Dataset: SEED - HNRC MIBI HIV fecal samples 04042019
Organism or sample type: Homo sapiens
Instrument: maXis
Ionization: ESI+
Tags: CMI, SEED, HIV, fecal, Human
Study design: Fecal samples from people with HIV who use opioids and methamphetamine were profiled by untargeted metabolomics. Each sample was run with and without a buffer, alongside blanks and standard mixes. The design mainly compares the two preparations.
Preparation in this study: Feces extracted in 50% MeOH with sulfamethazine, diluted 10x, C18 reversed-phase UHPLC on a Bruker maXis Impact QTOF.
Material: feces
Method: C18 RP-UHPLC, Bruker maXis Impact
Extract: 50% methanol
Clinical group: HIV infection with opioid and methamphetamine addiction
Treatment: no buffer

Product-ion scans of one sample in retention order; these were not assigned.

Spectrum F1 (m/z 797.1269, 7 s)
strong (>30%): 176.1034 644.0087
medium (5-30%): 177.1094 645.0125
weak (<5%): 194.1169 646.0141

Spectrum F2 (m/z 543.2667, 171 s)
strong (>30%): 279.1335
medium (5-30%): 70.0643 110.0710 195.0890 280.1372 306.1168 324.1292 336.2025 439.1593 510.1932

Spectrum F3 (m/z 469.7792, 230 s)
strong (>30%): 89.0593 133.0854 177.1107 344.1718
medium (5-30%): 102.0677 144.0764 221.1384 343.1679 345.1692 346.1772

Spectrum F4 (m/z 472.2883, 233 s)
strong (>30%): 89.0589 345.1801 470.2626
medium (5-30%): 126.0907 133.0848 146.0924 166.0852 177.1116 285.1581 346.1819

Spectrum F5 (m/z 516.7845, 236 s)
strong (>30%): 516.7852
medium (5-30%): 89.0583 133.0848 144.0765 177.1119
weak (<5%): 87.0443 124.0817 129.1013 166.0894 507.2661

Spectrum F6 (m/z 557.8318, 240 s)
strong (>30%): 89.0591 133.0853 144.0766 177.1118
medium (5-30%): 87.0426 102.0672 155.0980 166.0894 188.1032 221.1377

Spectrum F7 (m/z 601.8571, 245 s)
strong (>30%): 89.0589 133.0852 144.0762 177.1119
medium (5-30%): 102.0682 124.0796 155.0982 166.0899 188.1012 221.1379

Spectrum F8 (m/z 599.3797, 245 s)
strong (>30%): 89.0598 133.0853 177.1112 345.1750 346.1779
medium (5-30%): 144.0761 166.0894 344.1707 347.1814 596.3449

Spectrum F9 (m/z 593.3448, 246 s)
strong (>30%): 343.1717 344.1784
medium (5-30%): 345.1825 468.2570 469.2649 470.2724 591.3279 593.3431
weak (<5%): 466.2424 467.2488

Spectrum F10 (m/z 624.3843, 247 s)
strong (>30%): 622.0402
medium (5-30%): 540.0164
weak (<5%): 89.0608 133.0874 477.9980 558.0266

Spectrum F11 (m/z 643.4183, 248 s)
strong (>30%): 89.0610 133.0875 144.0794 177.1155
medium (5-30%): 124.0829 131.0731 155.1012 166.0918 188.1056 221.1421

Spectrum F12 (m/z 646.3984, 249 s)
strong (>30%): 89.0605 133.0876 177.1153
medium (5-30%): 102.0691 124.0816 134.0908 144.0792 166.0925 188.1058 221.1427

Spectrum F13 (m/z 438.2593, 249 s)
strong (>30%): 89.0602 133.0874 144.0792 166.0917 177.1144
medium (5-30%): 126.0468 183.0823 233.0753

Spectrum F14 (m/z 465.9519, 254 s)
strong (>30%): 345.1453
medium (5-30%): 73.0269 89.0573 102.0647 124.0807 133.0865 134.0889 177.1120 299.1413 346.1495

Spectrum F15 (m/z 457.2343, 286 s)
strong (>30%): 96.0804 130.0856 441.1707
medium (5-30%): 98.0590 144.1010 260.1112 377.1440 409.1674 442.1724 455.1853

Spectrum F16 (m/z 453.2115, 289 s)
strong (>30%): 130.0856 385.1271
medium (5-30%): 96.0799 98.0592 112.0749 131.0900 232.0891 374.6740 375.1787 386.1295

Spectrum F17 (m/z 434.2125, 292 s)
strong (>30%): 96.0800 130.0855 363.1232
medium (5-30%): 97.0835 98.0595 131.0886 221.0892 260.1117 355.6758 364.1288

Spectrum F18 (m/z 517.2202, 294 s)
strong (>30%): 142.9378
medium (5-30%): 144.9329 419.2549 517.2192

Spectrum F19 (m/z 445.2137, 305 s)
strong (>30%): 96.0802 130.0856 385.1262
medium (5-30%): 98.0594 232.0901 271.1135 319.1395 366.6764 367.1777 386.1291

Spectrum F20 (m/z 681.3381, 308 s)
strong (>30%): 366.6769 367.1783 445.2133 445.7155
medium (5-30%): 96.0802 130.0858 288.1388 319.1390 446.2160 637.2747

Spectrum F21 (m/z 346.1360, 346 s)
strong (>30%): 136.9214 154.9319
medium (5-30%): 172.9432 190.9526 225.1519 305.1109 323.1174 341.1298
weak (<5%): 138.9183 243.1626

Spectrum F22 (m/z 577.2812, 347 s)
strong (>30%): 311.1264
medium (5-30%): 142.9382 312.1293
weak (<5%): 313.1239

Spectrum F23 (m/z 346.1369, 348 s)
strong (>30%): 136.9207 154.9316
medium (5-30%): 172.9417 190.9526 341.1299
weak (<5%): 138.9200 243.1625 305.1069

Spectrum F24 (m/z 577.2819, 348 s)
strong (>30%): 311.1267
medium (5-30%): 142.9377 312.1296 313.1250 329.1340

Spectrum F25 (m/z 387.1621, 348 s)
strong (>30%): 136.9210 154.9317
medium (5-30%): 172.9427 190.9532 305.1068 323.1201 341.1313 359.1410
weak (<5%): 138.9189 243.1620

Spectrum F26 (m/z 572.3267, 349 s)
strong (>30%): 120.9558 289.1439 311.1263
medium (5-30%): 142.9387 290.1455 291.1401
weak (<5%): 136.9219 307.1617 522.3221

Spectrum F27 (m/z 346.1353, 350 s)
strong (>30%): 136.9208 154.9312
medium (5-30%): 138.9167 172.9424 305.1118 341.1321
weak (<5%): 156.9299 190.9525 243.1600 261.1744

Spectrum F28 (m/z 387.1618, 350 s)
strong (>30%): 136.9210 154.9316
medium (5-30%): 172.9432 190.9537 305.1083 306.1122 323.1186 341.1310
weak (<5%): 192.8786 359.1453

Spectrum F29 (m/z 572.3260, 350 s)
strong (>30%): 120.9556 289.1433 311.1266
medium (5-30%): 142.9371 290.1492 291.1448 522.3090
weak (<5%): 312.1357

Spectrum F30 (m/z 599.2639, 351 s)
strong (>30%): 311.1258
medium (5-30%): 142.9379 312.1304 313.1241 599.2629
weak (<5%): 329.1357

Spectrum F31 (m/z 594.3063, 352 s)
strong (>30%): 311.1260
medium (5-30%): 142.9381 312.1306
weak (<5%): 313.1280

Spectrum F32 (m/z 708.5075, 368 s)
strong (>30%): 89.0615 133.0887 177.1160
medium (5-30%): 87.0456 131.0732 134.0921 175.1001 221.1431 691.4766 708.5073

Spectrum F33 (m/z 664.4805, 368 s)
strong (>30%): 89.0618 133.0885 177.1169
medium (5-30%): 87.0448 131.0717 175.0999 178.1196 209.1209 221.1432 265.1691

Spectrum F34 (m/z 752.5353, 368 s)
strong (>30%): 89.0613 133.0888 177.1160
medium (5-30%): 87.0456 131.0731 175.1005 221.1432 259.2110 735.5056 752.5353

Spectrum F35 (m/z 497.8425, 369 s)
strong (>30%): 89.0637 133.0917 147.0870 177.1204 437.2564 481.2853
medium (5-30%): 191.1156 349.2003 393.2293 495.2803

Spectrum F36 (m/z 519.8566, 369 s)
strong (>30%): 89.0634 133.0918 147.0873 177.1206 481.2856
medium (5-30%): 191.1155 349.2005 393.2293 437.2570 495.2804

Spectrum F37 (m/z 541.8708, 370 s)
strong (>30%): 89.0636 133.0921 177.1203 525.3141
medium (5-30%): 144.0831 147.0872 393.2285 437.2567 481.2851 539.3104

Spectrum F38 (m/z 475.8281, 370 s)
strong (>30%): 89.0637 133.0919 147.0873 177.1201 393.2293 437.2562
medium (5-30%): 191.1150 305.1716 349.2010 451.2527

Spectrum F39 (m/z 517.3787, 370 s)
strong (>30%): 89.0637 133.0922 147.0869 177.1205 481.2846
medium (5-30%): 144.0835 349.1996 393.2319 437.2569 495.2821

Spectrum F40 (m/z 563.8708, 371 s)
strong (>30%): 89.0614 133.0883 177.1161
medium (5-30%): 144.0805 147.0836 393.2186 437.2450 481.2729 525.3002 539.2966

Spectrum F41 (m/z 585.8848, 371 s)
strong (>30%): 89.0615 133.0889 177.1160
medium (5-30%): 144.0799 166.0928 221.1423 393.2180 481.2758 525.3045 569.3295

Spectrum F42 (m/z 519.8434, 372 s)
strong (>30%): 89.0605 133.0885 144.0804 147.0844 177.1155 481.2724
medium (5-30%): 124.0827 184.0789 221.1426 437.2445

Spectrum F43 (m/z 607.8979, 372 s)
strong (>30%): 89.0611 133.0883 144.0802 177.1165 569.3302
medium (5-30%): 87.0456 102.0706 124.0817 221.1442 316.1922

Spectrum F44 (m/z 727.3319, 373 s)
strong (>30%): 727.3325
weak (<5%): 607.3846 625.3930 626.3967 627.4006 628.4034

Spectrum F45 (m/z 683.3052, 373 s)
strong (>30%): 683.3052
weak (<5%): 121.0648 133.0854 165.0907 177.1127 233.1896 277.2151 278.2183 563.3575 583.3777

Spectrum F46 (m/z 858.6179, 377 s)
strong (>30%): 316.1860 758.4752
medium (5-30%): 133.0853 277.2150 317.1884 757.4726 759.4765
weak (<5%): 89.0585 233.1893 760.4753

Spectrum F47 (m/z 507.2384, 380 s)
strong (>30%): 456.2693 456.7692
medium (5-30%): 251.0785 457.2711 507.2341
weak (<5%): 378.1517

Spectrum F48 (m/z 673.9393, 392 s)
strong (>30%): 89.0610 121.0665 133.0888 177.1163 233.1954 277.2227 670.4382 671.4432
medium (5-30%): 144.0800 451.2426

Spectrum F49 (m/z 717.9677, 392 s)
strong (>30%): 714.4667 715.4689
medium (5-30%): 89.0612 133.0888 177.1166 233.1960 277.2219
weak (<5%): 121.0677 407.2167 451.2418

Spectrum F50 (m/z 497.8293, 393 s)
strong (>30%): 89.0613 121.0671 133.0886 147.0836 165.0949 177.1162 233.1954 277.2231 407.2146 451.2406

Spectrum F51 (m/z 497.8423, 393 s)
strong (>30%): 89.0636 121.0702 133.0920 147.0874 165.0992 233.2012
medium (5-30%): 102.0722 177.1211 277.2297 407.2249

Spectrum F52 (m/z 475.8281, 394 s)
strong (>30%): 89.0637 121.0702 133.0921 233.2016
medium (5-30%): 93.0740 102.0720 147.0872 165.0988 177.1209 277.2303

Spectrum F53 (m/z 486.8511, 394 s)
strong (>30%): 89.0633 121.0703 133.0916 165.0987 233.2012 277.2301
medium (5-30%): 147.0872 177.1211 407.2244 451.2539

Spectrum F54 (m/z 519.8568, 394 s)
strong (>30%): 89.0636 121.0704 133.0916 165.0991 233.2018 277.2297
medium (5-30%): 124.0868 147.0877 177.1212 234.2043

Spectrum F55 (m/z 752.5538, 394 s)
strong (>30%): 89.0635 133.0921 177.1205 233.2014 277.2299 735.5253 752.5533
medium (5-30%): 165.0988 278.2332 321.2581

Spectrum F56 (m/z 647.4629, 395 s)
strong (>30%): 89.0628 121.0690 133.0907 165.0971 233.1991 277.2271
medium (5-30%): 147.0858 177.1192 234.2025 278.2306

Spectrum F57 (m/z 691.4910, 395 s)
strong (>30%): 89.0627 133.0906 177.1190 233.1991 277.2270
medium (5-30%): 121.0691 147.0858 165.0971 234.2025 278.2306

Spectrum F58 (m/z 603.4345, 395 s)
strong (>30%): 89.0627 121.0690 133.0906 165.0971 233.1990 277.2269
medium (5-30%): 147.0857 177.1191 234.2025 278.2307

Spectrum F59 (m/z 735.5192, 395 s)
strong (>30%): 89.0627 133.0907 177.1189 233.1991 277.2271
medium (5-30%): 121.0690 147.0858 165.0972 234.2023 278.2306

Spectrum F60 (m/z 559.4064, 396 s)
strong (>30%): 89.0628 121.0690 133.0907 165.0971 233.1991 277.2271
medium (5-30%): 147.0859 177.1198 234.2026 278.2306
